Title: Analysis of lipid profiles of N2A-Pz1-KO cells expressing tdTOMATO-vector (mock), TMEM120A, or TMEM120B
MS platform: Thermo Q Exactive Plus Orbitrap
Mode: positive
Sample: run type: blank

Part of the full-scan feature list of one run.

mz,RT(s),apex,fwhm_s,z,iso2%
373.2194,1325,1.8e4,30,-,-
419.2749,1325,1.6e4,45,-,-
401.2071,1325,1.5e4,17,-,-
520.3330,1326,4.7e4,22,1,-
565.1277,1326,2.4e4,17,1,-
415.9915,1326,1.4e4,13,-,-
608.3853,1326,2.8e4,21,-,-
481.2619,1326,2.6e4,15,-,-
411.9346,1326,2.5e4,12,-,-
518.2042,1326,2.2e4,13,-,-
696.4378,1326,1.7e4,19,-,-
438.9536,1326,1.4e4,12,-,-
329.9315,1327,2.1e4,12,-,-
564.3591,1328,3.7e4,21,1,-
493.9379,1328,2.2e4,11,-,-
652.4117,1328,2.2e4,19,-,-
356.9504,1328,1.7e4,11,-,-
345.1879,1328,1.6e4,184,-,-
388.2540,1328,4.2e4,25,1,-
543.1458,1328,3.8e4,17,-,-
437.2358,1328,2.6e4,17,-,-
349.1832,1328,2.0e4,14,-,-
525.2885,1328,1.9e4,16,-,-
497.9948,1328,1.4e4,12,-,-
388.9725,1328,1.3e4,13,-,-
331.0140,1329,5.3e4,22,1,-
366.1389,1329,3.6e4,182,-,-
315.1780,1329,2.0e4,18,-,-
467.3015,1329,1.3e4,9,-,-
338.1077,1329,3.1e4,37,-,-
435.1988,1329,1.4e4,15,-,-
495.2692,1329,1.3e4,52,-,-
325.1129,1330,1.5e4,16,-,-
397.1829,1330,1.5e4,121,-,-
328.9541,1330,1.4e4,11,-,-
579.9981,1330,1.4e4,11,-,-
570.4370,1330,1.4e4,15,-,-
517.9826,1330,4.7e4,11,-,-
425.2141,1330,2.3e4,105,-,-
659.0269,1330,1.5e4,9,-,-
489.2096,1330,1.4e4,15,-,-
312.2506,1330,1.3e4,15,-,-
432.2804,1331,5.4e4,22,-,-
413.0172,1331,4.2e4,13,1,-
599.9856,1331,2.4e4,10,-,-
303.1414,1331,2.0e4,21,-,-
492.9605,1332,1.6e4,10,-,-
409.2716,1332,1.6e4,16,-,-
353.9760,1332,5.4e4,13,-,-
495.0204,1332,3.9e4,12,1,-
577.0238,1332,3.2e4,10,1,-
481.2928,1332,3.1e4,12,1,-
305.1379,1332,1.5e4,13,-,-
572.9667,1333,2.8e4,11,-,-
447.1087,1333,1.8e4,11,-,-
429.2404,1333,1.8e4,15,-,-
582.9954,1333,1.4e4,11,-,-
326.9571,1333,3.7e4,13,-,-
453.2614,1333,1.9e4,12,1,-
654.9699,1333,1.7e4,10,-,-
569.4334,1334,3.0e4,16,-,-
761.0172,1334,2.0e4,8,-,-
457.2715,1334,2.0e4,15,1,-
681.9884,1334,1.5e4,8,-,-
361.1534,1334,1.4e4,17,-,-
490.9635,1334,4.8e4,11,-,-
679.0142,1334,4.3e4,8,1,-
418.9890,1334,2.1e4,10,-,-
664.9987,1334,1.3e4,9,-,-
376.2977,1335,4.1e4,13,1,-
365.2776,1335,3.2e4,12,1,-
346.0094,1335,3.0e4,15,-,-
500.9923,1335,2.4e4,9,-,-
556.9963,1335,2.2e4,10,-,-
381.2516,1335,1.3e4,9,-,-
391.1307,1335,4.6e4,12,1,-
333.9728,1335,2.9e4,17,-,-
530.9822,1335,1.8e4,9,-,-
313.0053,1335,1.5e4,9,-,-
366.9756,1336,4.0e4,8,-,-
638.9994,1336,1.9e4,10,-,-
366.0127,1336,1.4e4,11,-,-
448.9787,1336,2.6e4,9,-,-
328.9268,1336,2.3e4,9,-,-
354.2259,1336,2.1e4,15,-,-
353.0786,1336,2.1e4,16,-,-
410.9300,1336,1.7e4,9,-,-
530.0193,1336,1.5e4,10,-,-
493.0136,1337,2.5e4,12,1,-
335.1196,1337,2.0e4,18,-,-
448.0158,1337,1.7e4,11,-,-
411.0104,1337,5.4e4,15,1,15
326.0976,1337,4.1e4,6,1,-
381.1099,1337,2.5e4,17,-,-
590.9946,1338,1.6e4,12,-,-
317.1152,1339,2.5e4,21,-,-
370.9955,1343,1.3e4,19,-,-
338.9681,1344,4.6e4,3,-,-
508.9916,1344,3.4e4,15,-,-
359.9956,1349,1.3e4,17,-,-
